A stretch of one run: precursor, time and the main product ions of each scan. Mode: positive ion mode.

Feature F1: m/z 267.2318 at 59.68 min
**DOMINANT (50-100%)** 56.9620,98.9890,248.9890
**MAJOR (20-50%)** 54.9621,81.0470,84.9420,95.1010,105.0160,108.9710,207.2201

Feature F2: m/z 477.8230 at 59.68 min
**DOMINANT (50-100%)** 225.9001,238.9630,296.1730,298.0800,300.0600,302.1660,358.0651,371.9550
**MAJOR (20-50%)** 163.2090,223.1070

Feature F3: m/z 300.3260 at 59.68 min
**DOMINANT (50-100%)** 56.9320,282.1421
**MAJOR (20-50%)** 86.0410,97.0831,193.1321,282.9240,283.9550,286.0080
**MINOR (5-20%)** 54.9230,229.9820

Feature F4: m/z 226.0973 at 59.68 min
**DOMINANT (50-100%)** 54.9330,83.0561
**MAJOR (20-50%)** 73.0500
**MINOR (5-20%)** 209.1250
**TRACE (0-5%)** 57.0130,81.0810,85.0021,95.0671,120.9690,123.0290

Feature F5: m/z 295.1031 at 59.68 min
**DOMINANT (50-100%)** 225.9740,227.0991,227.9860
**MAJOR (20-50%)** 56.9731,73.0290,90.9460,284.0981
**MINOR (5-20%)** 91.9710,98.9371,282.2391

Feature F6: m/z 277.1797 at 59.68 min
**DOMINANT (50-100%)** 59.9990,236.1260
**MAJOR (20-50%)** 56.9210,101.1140,137.0720,176.1461,204.0760,222.1750,249.9031,260.1281

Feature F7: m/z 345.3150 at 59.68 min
**DOMINANT (50-100%)** 222.0701
**MAJOR (20-50%)** 95.0430,204.0870
**MINOR (5-20%)** 56.9510,144.9860,154.9400,214.8681,229.1171,247.0830,328.1210

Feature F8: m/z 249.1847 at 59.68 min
**DOMINANT (50-100%)** 81.0211,101.1300,232.0630
**MAJOR (20-50%)** 54.9210,130.0480,194.0810,204.1581,206.0460,221.8690,226.7741

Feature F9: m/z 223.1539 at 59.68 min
**DOMINANT (50-100%)** 148.9491
**MAJOR (20-50%)** 72.9741,91.0550
**MINOR (5-20%)** 74.9771,93.0810,177.1551,208.9830
**TRACE (0-5%)** 95.0600,121.0951,205.1320

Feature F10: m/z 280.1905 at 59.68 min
**DOMINANT (50-100%)** 149.1001,150.0010
**MINOR (5-20%)** 57.0060,57.9850,86.9780,101.0560
**TRACE (0-5%)** 79.0851,207.2390,238.1781,261.9220

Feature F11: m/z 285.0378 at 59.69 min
**DOMINANT (50-100%)** 99.0780,144.1230,159.8310,268.8300
**MAJOR (20-50%)** 56.9460,62.9290,88.1200,141.9660,143.1700,267.0610

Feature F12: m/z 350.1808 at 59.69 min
**DOMINANT (50-100%)** 82.9750,99.0551,133.0021,146.9200,148.0650
**MAJOR (20-50%)** 112.9200,152.1051,178.7950,230.0661,264.1651

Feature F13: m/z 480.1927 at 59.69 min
**DOMINANT (50-100%)** 223.1731,480.1900
**MAJOR (20-50%)** 229.1010,239.1110,241.0990,243.0390,299.0531,303.0970,371.0030,372.9771

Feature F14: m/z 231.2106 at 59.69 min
**DOMINANT (50-100%)** 68.8900,105.1020,121.0160,161.0631,185.0850,189.1770,203.0970,213.1760
**MAJOR (20-50%)** 147.1710,174.9351

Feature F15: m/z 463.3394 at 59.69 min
**DOMINANT (50-100%)** 359.9680
**MAJOR (20-50%)** 359.0170,430.0970
**MINOR (5-20%)** 72.9780,90.9750,149.0420,150.1661,223.0021,342.1960,446.0830

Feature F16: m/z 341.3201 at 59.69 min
**DOMINANT (50-100%)** 72.9790,91.0120,99.0780,325.0490
**MINOR (5-20%)** 55.0180,81.0531,92.8780,94.9860,111.0990,225.0041

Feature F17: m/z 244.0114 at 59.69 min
**DOMINANT (50-100%)** 54.9251,83.0940
**MAJOR (20-50%)** 72.9491,159.8931
**MINOR (5-20%)** 111.9721,130.0550,157.8951,170.0791,216.0360,226.1560

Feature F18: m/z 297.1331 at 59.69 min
**DOMINANT (50-100%)** 226.9880
**MAJOR (20-50%)** 91.0820,225.1140
**MINOR (5-20%)** 54.9550,56.8950,72.9610,93.0850,226.0300,229.1010,283.0750

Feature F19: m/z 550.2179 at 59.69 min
**DOMINANT (50-100%)** 222.0871,223.0540,226.0670,227.0980,239.1861,240.0701,241.0331,372.0691
**MAJOR (20-50%)** 221.1561,297.1090

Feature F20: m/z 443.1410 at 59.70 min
**DOMINANT (50-100%)** 203.0811
**MINOR (5-20%)** 71.0100,139.1451,185.0871
**TRACE (0-5%)** 56.8960,167.0461,222.1241,238.9711,240.1431,315.1640

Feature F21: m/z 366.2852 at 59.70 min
**DOMINANT (50-100%)** 56.8980,58.9390,101.0350
**MAJOR (20-50%)** 71.0830,106.8881,115.0420,247.1490,348.2780
**MINOR (5-20%)** 98.9920,203.9841

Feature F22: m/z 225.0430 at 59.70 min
**DOMINANT (50-100%)** 54.9411,83.0151
**MAJOR (20-50%)** 72.9830
**MINOR (5-20%)** 121.0340,209.1440
**TRACE (0-5%)** 57.0261,81.0180,107.0350,109.0271,123.1400

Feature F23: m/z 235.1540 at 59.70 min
**DOMINANT (50-100%)** 235.1510
**MAJOR (20-50%)** 56.9751,179.0860
**TRACE (0-5%)** 95.0770,100.9181,109.0780,121.1221,123.1060,147.0841,217.1270

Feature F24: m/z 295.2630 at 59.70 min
**DOMINANT (50-100%)** 225.0441
**MAJOR (20-50%)** 72.9481,91.0690
**MINOR (5-20%)** 227.0300
**TRACE (0-5%)** 57.0460,58.9221,208.9650,229.0280

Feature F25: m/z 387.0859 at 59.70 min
**DOMINANT (50-100%)** 225.0520,227.0121
**MAJOR (20-50%)** 91.0280,148.9621,166.9680,221.0041,223.0920,226.0280,239.0201,241.0150

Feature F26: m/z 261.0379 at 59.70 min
**DOMINANT (50-100%)** 56.9261,94.9690,135.0680,148.9140,155.0600,159.9530,243.0640
**MAJOR (20-50%)** 106.9150,113.1240,159.1990

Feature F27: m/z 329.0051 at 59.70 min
**DOMINANT (50-100%)** 91.0080,148.9881,223.1090
**MAJOR (20-50%)** 98.9660
**MINOR (5-20%)** 221.1981,239.0810,240.3031,241.0031,277.1500,295.1890

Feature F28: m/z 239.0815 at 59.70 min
**DOMINANT (50-100%)** 221.1010
**MAJOR (20-50%)** 44.9041,89.0911,91.0021,105.0040
**MINOR (5-20%)** 56.9750,58.9230,123.0620,148.9741,162.9820

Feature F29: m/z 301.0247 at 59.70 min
**DOMINANT (50-100%)** 193.0410,242.0500,255.1210,283.0630
**MAJOR (20-50%)** 68.9491,112.9360,125.9990,132.9750,260.0240,284.9410

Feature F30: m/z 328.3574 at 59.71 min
**DOMINANT (50-100%)** 221.0870,239.0190
**MAJOR (20-50%)** 225.0010
**MINOR (5-20%)** 56.9780,73.0631,91.0251,98.9510
**TRACE (0-5%)** 90.0001,226.8210,239.8850

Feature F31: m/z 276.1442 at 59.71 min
**DOMINANT (50-100%)** 98.9880,204.0521,222.0070
**MAJOR (20-50%)** 67.0471,135.1000,234.1531
**MINOR (5-20%)** 56.8970,105.1160,217.1291,257.8970

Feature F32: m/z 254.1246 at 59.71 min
**DOMINANT (50-100%)** 56.9890,69.0200,71.0460,83.0490
**MAJOR (20-50%)** 81.0600,95.0421,97.0151,108.9521,111.0560,142.0890

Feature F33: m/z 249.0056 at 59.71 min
**DOMINANT (50-100%)** 56.9580,118.0440,161.1080,193.0270
**MAJOR (20-50%)** 58.9210,119.0241,137.0540,231.2200
**MINOR (5-20%)** 80.9860,159.1650

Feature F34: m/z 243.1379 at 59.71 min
**DOMINANT (50-100%)** 54.9391,95.1210,102.0681
**MAJOR (20-50%)** 57.0260,116.9761,122.9751,133.0620,140.9791,161.2081,187.1320

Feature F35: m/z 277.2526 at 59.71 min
**DOMINANT (50-100%)** 235.2141
**MAJOR (20-50%)** 156.9931,159.0611,221.0210
**MINOR (5-20%)** 56.9770,130.9921,133.0760,146.9391,149.0971,179.1461

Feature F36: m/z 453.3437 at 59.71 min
**DOMINANT (50-100%)** 209.2261,210.2521,435.5141
**MAJOR (20-50%)** 324.1561,326.8490,343.4180,368.9300,411.2020,435.0680
**MINOR (5-20%)** 101.1291

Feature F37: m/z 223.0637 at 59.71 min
**DOMINANT (50-100%)** 84.9321,106.9501,120.0851
**MAJOR (20-50%)** 54.8940,79.0381,105.0861
**MINOR (5-20%)** 56.9621,81.0531,91.0851,106.0280

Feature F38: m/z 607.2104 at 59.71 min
**DOMINANT (50-100%)** 148.8800,224.9650,226.0740,238.9280,239.2670,239.8660,299.0060,300.0790
**MAJOR (20-50%)** 221.0960,370.2180

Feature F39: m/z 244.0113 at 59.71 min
**DOMINANT (50-100%)** 115.1500
**MAJOR (20-50%)** 69.0820,161.9040
**MINOR (5-20%)** 54.9000,73.0931,83.0900,109.0210,146.9981,217.9820,228.1130

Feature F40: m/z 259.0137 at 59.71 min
**DOMINANT (50-100%)** 100.9991,111.0760,128.9581,158.9890,214.9070,241.0030
**MAJOR (20-50%)** 146.9961,156.9431,175.0760,212.8250

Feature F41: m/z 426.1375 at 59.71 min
**DOMINANT (50-100%)** 229.0160,271.1260
**MAJOR (20-50%)** 349.1331
**MINOR (5-20%)** 101.1240,165.0971,230.8631,284.7200,296.9330,331.2990,384.6651

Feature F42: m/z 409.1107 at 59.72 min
**DOMINANT (50-100%)** 228.9450,271.0130
**MINOR (5-20%)** 70.9701,85.0480,247.0261,281.0240,286.1700,290.7890,364.2760,391.4821

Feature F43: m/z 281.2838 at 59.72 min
**DOMINANT (50-100%)** 72.9850,267.0540
**MAJOR (20-50%)** 56.9230,225.0260,264.9490
**MINOR (5-20%)** 69.0240,83.0410,95.0550,123.0920,150.9880

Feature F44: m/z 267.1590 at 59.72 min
**DOMINANT (50-100%)** 56.9621,81.0820,85.0160,95.0650,98.9930,109.1080,213.1430,231.1950,244.0361,249.1120

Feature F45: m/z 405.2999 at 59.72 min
**DOMINANT (50-100%)** 71.0280,149.0230,223.9881,227.0080,228.0720,240.0870,241.0910,241.9480,298.0390,299.9940

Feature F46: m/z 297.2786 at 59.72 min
**DOMINANT (50-100%)** 227.0050
**MAJOR (20-50%)** 73.0510,90.9721,225.1000
**MINOR (5-20%)** 54.8910,57.0460,68.9620,226.1590,228.8900,281.0611

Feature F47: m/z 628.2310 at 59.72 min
**DOMINANT (50-100%)** 223.1081,226.9351,241.0960
**MAJOR (20-50%)** 224.9261,238.9140,239.9230,240.2811,243.0421,295.1181,300.9100

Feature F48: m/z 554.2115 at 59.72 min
**DOMINANT (50-100%)** 223.1220,225.1530,226.9910,240.9670,357.0240
**MAJOR (20-50%)** 220.9780,222.1501,224.1331,371.0400,372.9200

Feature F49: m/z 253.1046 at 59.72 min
**DOMINANT (50-100%)** 98.9540,197.1021
**MAJOR (20-50%)** 57.0080,140.9340,178.9610
**MINOR (5-20%)** 68.9580,95.0720,96.9630,123.1560,234.9970

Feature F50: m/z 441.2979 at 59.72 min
**DOMINANT (50-100%)** 99.0210
**MAJOR (20-50%)** 352.9431
**MINOR (5-20%)** 68.9331,99.9371,123.0831,311.1511,343.0551,353.3270,371.3330,424.1260

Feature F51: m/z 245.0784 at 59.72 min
**DOMINANT (50-100%)** 162.9820,221.8870
**MAJOR (20-50%)** 54.9170,82.9710,84.0500,98.9610,144.9601,161.0110,203.9330,216.9600

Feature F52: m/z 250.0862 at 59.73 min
**DOMINANT (50-100%)** 100.9660
**MAJOR (20-50%)** 58.9001,99.0461,162.1380,194.1020,204.1801,205.9820,226.7591,231.9050,232.2300

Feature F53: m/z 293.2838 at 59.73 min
**DOMINANT (50-100%)** 101.0800
**MINOR (5-20%)** 56.9630,58.9981,123.0591,149.0920,191.0660,209.1241,237.1950,247.1050,257.2301

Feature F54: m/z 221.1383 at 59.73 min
**DOMINANT (50-100%)** 73.0510,91.0561
**MAJOR (20-50%)** 221.1400
**MINOR (5-20%)** 95.0861
**TRACE (0-5%)** 74.9581,93.0350,105.0021,137.0400,161.0610,179.1230

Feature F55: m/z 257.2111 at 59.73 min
**DOMINANT (50-100%)** 56.9770,108.1020
**MAJOR (20-50%)** 71.0480,83.0370,94.9471,135.9460,141.0890,142.0741,175.0350,239.1410

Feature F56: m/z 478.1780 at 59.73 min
**DOMINANT (50-100%)** 225.0421,226.9790,239.0150,241.0180,297.1041,301.0461,371.1430
**MAJOR (20-50%)** 149.0761,166.9700,221.1120

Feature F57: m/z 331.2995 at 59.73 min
**DOMINANT (50-100%)** 99.0260
**MINOR (5-20%)** 81.0940,82.9970,91.1280,107.9580,108.9110,148.8590,239.0881,270.8990,313.1880

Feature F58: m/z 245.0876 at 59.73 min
**DOMINANT (50-100%)** 144.9290,160.9771,162.9100,204.0310,216.9510
**MAJOR (20-50%)** 55.0340,83.0281,84.1110,99.0451,222.0271

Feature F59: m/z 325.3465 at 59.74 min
**DOMINANT (50-100%)** 56.9810
**MAJOR (20-50%)** 68.9810,71.0140,83.0051,85.0051,109.0440,123.0310,307.3210
**MINOR (5-20%)** 96.9320,279.1181

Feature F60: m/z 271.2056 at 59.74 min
**DOMINANT (50-100%)** 54.9140,69.0700,130.0920,142.0060,211.0270,228.9870,253.1151
**MAJOR (20-50%)** 87.9650,123.1100,145.0411

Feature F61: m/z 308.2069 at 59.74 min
**DOMINANT (50-100%)** 101.0920
**MAJOR (20-50%)** 56.9510,121.0790
**MINOR (5-20%)** 58.9570,73.0010,88.9610,115.0021,122.0560,129.1190,249.1760

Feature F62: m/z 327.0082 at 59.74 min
**DOMINANT (50-100%)** 221.0690,239.0720
**MAJOR (20-50%)** 225.0641
**MINOR (5-20%)** 72.9470,91.1120,95.1170,98.9370,153.0800,226.9921,228.8581

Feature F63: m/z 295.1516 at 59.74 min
**DOMINANT (50-100%)** 225.0741
**MAJOR (20-50%)** 72.9150,91.0940
**MINOR (5-20%)** 227.0260
**TRACE (0-5%)** 56.9010,228.7660,229.1331

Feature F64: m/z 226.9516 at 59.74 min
**DOMINANT (50-100%)** 54.9860,83.1060
**MAJOR (20-50%)** 72.9520
**MINOR (5-20%)** 209.1380
**TRACE (0-5%)** 56.9310,94.9921,107.0700,109.1260,121.1070,123.0150

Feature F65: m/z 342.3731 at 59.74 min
**DOMINANT (50-100%)** 56.9590,73.0140,90.9720,99.0860,100.0390
**MAJOR (20-50%)** 83.0731,85.0071,142.1420
**MINOR (5-20%)** 71.1030,326.1110

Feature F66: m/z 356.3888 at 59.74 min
**DOMINANT (50-100%)** 57.0591,73.0270,91.0680,284.9940,285.7610,286.1670
**MAJOR (20-50%)** 74.0450,99.0850,249.2640
**MINOR (5-20%)** 85.0220

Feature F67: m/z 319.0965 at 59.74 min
**DOMINANT (50-100%)** 98.9971,121.1151
**MINOR (5-20%)** 91.0751,109.0870,114.0331,147.0330,208.8370,225.0000,260.0660,273.1851

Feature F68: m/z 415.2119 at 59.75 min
**DOMINANT (50-100%)** 344.9880
**MAJOR (20-50%)** 72.9670,90.9591,119.1520
**MINOR (5-20%)** 132.9261
**TRACE (0-5%)** 180.2181,195.0850,326.8440,359.1461,398.7480

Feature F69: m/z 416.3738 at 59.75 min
**DOMINANT (50-100%)** 101.0330,111.1490,119.1440,129.0480,254.9711,275.1261,346.1210
**MAJOR (20-50%)** 146.9640,253.2151,344.9171

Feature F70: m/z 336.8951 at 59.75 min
**DOMINANT (50-100%)** 87.0951
**MAJOR (20-50%)** 56.9810,65.0110,148.9990,198.8930,239.7610,262.8320,273.0650,305.1271,320.2331

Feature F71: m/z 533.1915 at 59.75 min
**DOMINANT (50-100%)** 149.0530,221.0980,224.8970,239.0540,240.0901,300.1140
**MAJOR (20-50%)** 91.0880,167.0231,222.2150,298.9480

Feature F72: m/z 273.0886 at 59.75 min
**DOMINANT (50-100%)** 255.1681
**MAJOR (20-50%)** 56.9331,69.0030,81.0520,174.8601,185.2220,187.0420,198.9610,214.8461,218.9290

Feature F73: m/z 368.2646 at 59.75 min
**DOMINANT (50-100%)** 149.0491,167.0211,298.9770
**MAJOR (20-50%)** 281.0580,327.0911
**MINOR (5-20%)** 72.9981,224.9801,283.0080
**TRACE (0-5%)** 91.0250,299.7061

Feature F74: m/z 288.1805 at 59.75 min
**DOMINANT (50-100%)** 69.0581,99.0360,136.9671
**MAJOR (20-50%)** 100.1210,108.9601,153.1290,229.0751,244.1421,246.0070,270.0600

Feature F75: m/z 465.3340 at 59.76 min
**DOMINANT (50-100%)** 361.9520
**MAJOR (20-50%)** 359.9631,432.0721
**MINOR (5-20%)** 72.9370,91.0760,226.1900,344.0450,372.3311,411.2270,447.0771

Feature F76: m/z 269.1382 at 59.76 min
**DOMINANT (50-100%)** 98.9481
**MAJOR (20-50%)** 54.9500,55.9600,100.0830,158.1530
**MINOR (5-20%)** 56.9520,70.9780,82.0790,227.9241,252.9551

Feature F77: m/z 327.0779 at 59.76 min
**DOMINANT (50-100%)** 221.0580,239.0831
**MAJOR (20-50%)** 98.9820
**MINOR (5-20%)** 72.9750,224.8830,225.2780,227.1290
**TRACE (0-5%)** 56.9070,149.0550,233.9801

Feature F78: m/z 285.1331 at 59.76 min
**DOMINANT (50-100%)** 99.0631,144.0280,159.9840,269.0760
**MAJOR (20-50%)** 55.0321,56.9610,62.9010,142.0091,143.1260,160.8301

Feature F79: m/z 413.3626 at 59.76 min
**DOMINANT (50-100%)** 57.0851,71.0451,85.0800,111.0220,301.1520
**MAJOR (20-50%)** 101.0541,128.8320,129.1590,202.1980,332.2201

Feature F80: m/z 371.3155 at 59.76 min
**DOMINANT (50-100%)** 72.9661,91.0790,286.9800,357.0291
**MAJOR (20-50%)** 74.9480,110.9930,129.0671,285.0520,301.1530,302.9651

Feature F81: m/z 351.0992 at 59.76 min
**DOMINANT (50-100%)** 101.1260,228.0730,351.1010
**MAJOR (20-50%)** 333.2431
**MINOR (5-20%)** 58.9101,203.0930,213.0631,230.9900,305.2050,306.0260

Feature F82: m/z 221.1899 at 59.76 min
**DOMINANT (50-100%)** 72.9570,91.0141
**MINOR (5-20%)** 95.0281
**TRACE (0-5%)** 75.0340,93.0241,105.0311,109.1450,137.0530,161.0040,207.1170

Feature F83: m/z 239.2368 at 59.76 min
**DOMINANT (50-100%)** 91.0050,221.0780
**MAJOR (20-50%)** 89.0041,105.0311
**MINOR (5-20%)** 56.9250,58.9010,68.9990,72.9760,95.0421,123.0201

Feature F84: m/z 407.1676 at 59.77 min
**DOMINANT (50-100%)** 101.0660,137.0060,158.9390,229.0490,243.7360,300.1060,303.1150,318.9460,329.0440,347.1400

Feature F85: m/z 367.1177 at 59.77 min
**DOMINANT (50-100%)** 243.9850
**MAJOR (20-50%)** 226.0140
**MINOR (5-20%)** 56.9800,70.9661,84.9731,117.0580,243.1411,275.1250,303.1931,349.3501

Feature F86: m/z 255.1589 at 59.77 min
**DOMINANT (50-100%)** 54.9561,56.9981,69.0460,83.0510,97.0591
**MAJOR (20-50%)** 95.1140,111.0790,142.0260,198.9231,236.9520

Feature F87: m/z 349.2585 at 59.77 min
**DOMINANT (50-100%)** 147.0610
**MAJOR (20-50%)** 56.9530
**MINOR (5-20%)** 58.9830,70.9641,99.0890,120.9020,148.9250,205.1730,229.1590,289.0840

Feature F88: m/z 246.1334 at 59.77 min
**DOMINANT (50-100%)** 115.0451
**MAJOR (20-50%)** 68.9600,161.9550,218.0010
**MINOR (5-20%)** 55.0211,82.9981,109.0151,111.1080,119.0060,160.1470

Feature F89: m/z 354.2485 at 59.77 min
**DOMINANT (50-100%)** 87.0500
**MAJOR (20-50%)** 56.9160,59.0551,210.0901,291.0571,336.1841
**MINOR (5-20%)** 88.0740,99.9650,175.0341,220.1271

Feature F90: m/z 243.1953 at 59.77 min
**DOMINANT (50-100%)** 54.9011,56.9760,113.1160
**MAJOR (20-50%)** 104.9630,109.0361,119.1430,144.9720,157.0930,158.8900,173.1151

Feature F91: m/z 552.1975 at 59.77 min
**DOMINANT (50-100%)** 221.0710,225.0480,239.1290,241.0201
**MAJOR (20-50%)** 222.0670,223.1270,227.0190,297.0140,301.0910,371.0850

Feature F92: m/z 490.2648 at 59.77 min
**DOMINANT (50-100%)** 99.1070
**MAJOR (20-50%)** 100.0610,245.1481,420.1400,472.2881
**MINOR (5-20%)** 276.1730,286.3300,402.8680,412.6850,437.5080

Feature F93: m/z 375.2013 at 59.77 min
**DOMINANT (50-100%)** 99.0030
**MAJOR (20-50%)** 69.0580,73.0160,74.9530,91.0990,93.1231,129.0021,287.9510,288.9680,357.1470

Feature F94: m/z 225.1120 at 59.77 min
**DOMINANT (50-100%)** 54.9421,104.9650
**MAJOR (20-50%)** 80.9931
**MINOR (5-20%)** 56.9130,68.9600,79.0451,95.0831,109.0240,146.9750,197.2000

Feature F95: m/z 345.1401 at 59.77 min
**DOMINANT (50-100%)** 222.0240
**MAJOR (20-50%)** 204.1140
**MINOR (5-20%)** 93.0080,146.9700,199.0771,215.0250,229.0691,254.9421,327.1910,328.0150

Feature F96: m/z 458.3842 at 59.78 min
**DOMINANT (50-100%)** 127.0611
**MAJOR (20-50%)** 181.0750,199.0661,203.1290
**MINOR (5-20%)** 85.8821,88.0940,109.0860,153.0651,185.2160,311.2710

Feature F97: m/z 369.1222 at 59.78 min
**DOMINANT (50-100%)** 129.0890,286.0230
**MAJOR (20-50%)** 73.0051,74.0551,91.1021,101.0751,111.0350,147.1170,284.9930,356.0690

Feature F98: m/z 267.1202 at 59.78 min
**DOMINANT (50-100%)** 54.9860,56.9161,85.0500,95.0740,98.9361,108.9780,123.0071,151.1260,248.9760
**MAJOR (20-50%)** 83.0630

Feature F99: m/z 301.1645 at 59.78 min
**DOMINANT (50-100%)** 242.0390,283.0920
**MAJOR (20-50%)** 57.0530,95.1261,113.0050,173.0231,228.9031,255.2410,284.9040
**MINOR (5-20%)** 215.0271

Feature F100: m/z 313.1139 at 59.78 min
**DOMINANT (50-100%)** 54.9131,90.9871,92.0311,225.0690
**MAJOR (20-50%)** 81.0421,149.0130,150.0331
**MINOR (5-20%)** 99.0380,225.9890
**TRACE (0-5%)** 56.9080

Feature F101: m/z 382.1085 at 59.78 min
**DOMINANT (50-100%)** 56.9091,101.0560,115.0820,210.0420,241.0191,241.8401,292.1660,338.1850
**MAJOR (20-50%)** 86.8970,236.8010

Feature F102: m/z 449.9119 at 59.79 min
**DOMINANT (50-100%)** 90.9830,98.9350,211.0990,320.9570,354.9250
**MAJOR (20-50%)** 73.0181,394.0581,404.2950,415.1780,432.9450

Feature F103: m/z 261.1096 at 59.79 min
**DOMINANT (50-100%)** 56.9331,80.9171,95.0780,109.0500,149.0960,159.9070,187.0900,201.0790,219.1561,243.1631

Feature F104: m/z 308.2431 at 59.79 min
**DOMINANT (50-100%)** 58.8890,101.0201,120.9860
**MAJOR (20-50%)** 70.9131,122.0630,129.1001
**MINOR (5-20%)** 72.9720,98.0700,98.9800,273.0480

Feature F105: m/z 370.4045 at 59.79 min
**DOMINANT (50-100%)** 149.0410,166.9810,300.0001
**MAJOR (20-50%)** 149.9850,167.9570,299.0930
**MINOR (5-20%)** 281.0860,282.0240,327.9590,328.3020

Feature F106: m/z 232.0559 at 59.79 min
**DOMINANT (50-100%)** 95.0311,99.0350,104.9850,176.1731,203.9080,204.2230,206.0911
**MAJOR (20-50%)** 110.9210,127.1490,155.1140

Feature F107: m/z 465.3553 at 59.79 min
**DOMINANT (50-100%)** 361.9401,432.0000
**MAJOR (20-50%)** 91.0350,359.9191,360.9091,361.3840
**MINOR (5-20%)** 149.0951,166.8830,168.0220,343.9750

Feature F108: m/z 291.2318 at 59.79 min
**DOMINANT (50-100%)** 56.9580,273.2890
**MAJOR (20-50%)** 58.9681,70.9740,97.0860,120.9700,125.1020,152.9180,161.0250,179.0360

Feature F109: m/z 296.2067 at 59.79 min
**DOMINANT (50-100%)** 226.0101
**MAJOR (20-50%)** 225.0050
**MINOR (5-20%)** 72.9821,74.0001,91.0770,92.0440,228.0910
**TRACE (0-5%)** 58.9790,87.0301,226.9960

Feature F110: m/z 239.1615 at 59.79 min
**DOMINANT (50-100%)** 91.0480,221.0551
**MAJOR (20-50%)** 44.9031,73.0220,89.0551,104.9891
**MINOR (5-20%)** 56.9611,69.0580,123.0620,211.0400

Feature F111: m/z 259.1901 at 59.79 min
**DOMINANT (50-100%)** 54.9310,56.9951,99.0440,129.0920,159.0080,175.1140,185.1270,213.0970,214.9300,241.1161

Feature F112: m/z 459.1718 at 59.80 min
**DOMINANT (50-100%)** 149.0840,167.0161,221.1460,222.2230,224.9480,226.0150,240.0461,298.9490,299.8960
**MAJOR (20-50%)** 239.1320

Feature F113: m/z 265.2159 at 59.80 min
**DOMINANT (50-100%)** 58.9430,68.9890,95.1180,123.0750,139.0620,148.9790,177.0680,204.9681,246.8400,247.1761

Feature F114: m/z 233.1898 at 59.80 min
**DOMINANT (50-100%)** 56.9451,59.0121,121.0741,145.0231,159.0440,215.1340
**MAJOR (20-50%)** 131.1191,162.9251,177.1520,191.0570

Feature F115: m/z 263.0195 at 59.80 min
**DOMINANT (50-100%)** 113.1220,121.0520,145.0730,160.9490,162.0060,163.0620,219.0650,245.1370
**MAJOR (20-50%)** 57.0130,206.9880

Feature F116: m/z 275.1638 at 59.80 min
**DOMINANT (50-100%)** 56.9170,81.0461,89.0751,94.9640,105.0641,131.1010,187.1341,229.0530,257.1520
**MAJOR (20-50%)** 147.0870

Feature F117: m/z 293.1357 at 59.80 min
**DOMINANT (50-100%)** 101.0390
**MINOR (5-20%)** 56.9770,58.9550,143.0621,149.0441,201.9801,209.1320,222.1280,265.0410,274.8470

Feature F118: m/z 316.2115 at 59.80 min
**DOMINANT (50-100%)** 57.0070,139.1091,216.0701,225.0610,259.8820
**MAJOR (20-50%)** 54.9040,81.0410,140.1740,203.2061,298.0250

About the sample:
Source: Homo sapiens
MS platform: Orbitrap Eclipse
Preparation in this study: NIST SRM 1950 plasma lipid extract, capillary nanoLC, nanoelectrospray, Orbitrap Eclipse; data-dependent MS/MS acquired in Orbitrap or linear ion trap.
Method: MS/MS in quadrupole linear ion trap
Material: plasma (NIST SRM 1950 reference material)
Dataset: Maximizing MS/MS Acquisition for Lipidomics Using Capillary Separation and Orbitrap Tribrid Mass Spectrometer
